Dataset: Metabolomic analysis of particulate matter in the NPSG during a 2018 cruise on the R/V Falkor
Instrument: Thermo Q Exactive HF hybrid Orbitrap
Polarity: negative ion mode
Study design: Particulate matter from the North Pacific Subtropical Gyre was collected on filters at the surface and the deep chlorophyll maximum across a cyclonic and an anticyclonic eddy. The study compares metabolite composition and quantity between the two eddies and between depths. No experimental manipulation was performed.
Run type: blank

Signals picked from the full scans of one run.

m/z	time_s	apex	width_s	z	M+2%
60.870	484	6.5e5	8	-	-
148.051	484	5.7e5	4	-	-
171.067	484	5.3e5	6	-	-
163.062	484	5.0e5	5	-	-
122.035	484	3.8e5	6	-	-
65.013	484	3.2e5	12	-	-
175.061	484	3.1e5	8	-	-
147.067	484	2.7e5	6	-	-
124.051	484	2.6e5	5	-	-
162.067	484	2.6e5	8	-	-
110.035	484	2.5e5	5	-	-
198.078	484	2.4e5	4	-	-
146.071	484	2.1e5	26	-	-
138.066	484	1.9e5	12	-	-
144.056	484	1.8e5	12	-	-
187.062	484	1.8e5	33	-	-
161.046	484	1.3e5	10	-	-
111.019	484	9.9e4	16	-	-
61.114	485	6.4e5	8	-	-
60.967	486	2.2e5	9	-	-
61.003	487	2.6e5	4	-	-
61.017	487	2.6e5	13	-	-
121.040	487	1.0e5	16	-	-
61.036	488	1.8e5	37	-	-
210.059	488	1.2e5	20	-	-
171.847	488	9.5e4	19	-	-
310.675	488	9.7e4	5	-	-
302.683	489	7.4e5	51	-	-
61.027	489	2.7e5	52	-	-
213.073	491	1.4e5	23	-	-
96.056	491	1.2e5	10	-	-
194.899	492	1.3e5	24	-	-
60.957	493	2.4e5	7	-	-
296.688	493	1.7e5	28	-	-
180.841	494	2.3e5	27	-	-
114.019	495	1.3e5	19	-	-
145.051	496	7.2e5	9	-	-
92.024	496	6.1e5	9	-	-
68.013	496	5.3e5	9	-	-
82.040	496	4.9e5	13	-	-
111.055	496	2.8e5	23	-	-
95.024	496	2.4e5	12	-	-
125.035	496	2.3e5	5	-	-
138.066	496	2.2e5	15	-	-
157.015	496	1.3e5	36	-	-
93.008	496	1.3e5	17	-	-
243.124	497	1.1e5	16	-	-
60.870	498	5.3e5	7	-	-
60.947	498	2.6e5	69	-	-
394.818	498	1.4e5	33	-	-
138.906	498	1.3e5	19	-	-
294.690	498	1.2e5	18	-	-
172.976	498	8.8e4	5	-	-
390.822	498	2.6e5	31	-	-
60.974	498	1.9e5	25	-	-
61.009	498	1.9e5	25	-	-
84.008	498	1.7e5	20	-	-
61.010	498	1.6e5	8	-	-
200.823	498	1.4e5	14	-	-
144.056	498	1.2e5	10	-	-
266.735	499	7.9e5	11	1	-
260.741	499	6.3e5	13	-	-
305.679	499	5.7e5	45	-	-
111.019	499	1.5e5	17	-	-
101.023	499	1.2e5	55	-	-
105.045	500	4.7e5	5	-	-
162.840	500	1.7e5	20	-	-
177.869	500	1.5e5	12	-	-
129.091	500	1.3e5	55	-	-
224.763	501	3.5e5	48	-	-
196.897	501	2.1e5	13	-	-
254.882	501	9.9e4	8	-	-
61.996	502	7.5e5	553	-	-
160.842	502	4.8e5	18	-	-
299.685	502	2.8e5	42	-	-
158.844	502	2.5e5	18	-	-
237.124	502	1.4e5	36	-	-
298.686	503	1.7e5	28	-	-
60.870	504	4.9e5	8	-	-
61.017	504	1.4e5	5	-	-
201.113	507	1.8e5	17	-	-
80.902	507	1.1e5	17	-	-
306.678	508	8.0e5	47	-	-
61.001	508	7.2e5	6	-	-
300.685	508	3.2e5	47	-	-
213.149	508	1.4e5	40	-	-
133.984	508	5.1e5	79	-	-
169.849	508	3.1e5	44	-	-
178.843	508	2.2e5	24	-	-
220.767	508	1.8e5	23	-	-
99.044	508	1.2e5	44	-	-
116.933	509	1.4e5	25	-	-
61.114	510	6.8e5	38	-	-
60.870	510	6.5e5	24	-	-
61.036	510	2.0e5	23	-	-
89.023	510	1.5e5	34	-	-
308.676	511	4.2e5	47	-	-
60.974	511	1.9e5	25	-	-
167.851	513	2.5e5	41	-	-
60.967	513	1.9e5	16	-	-
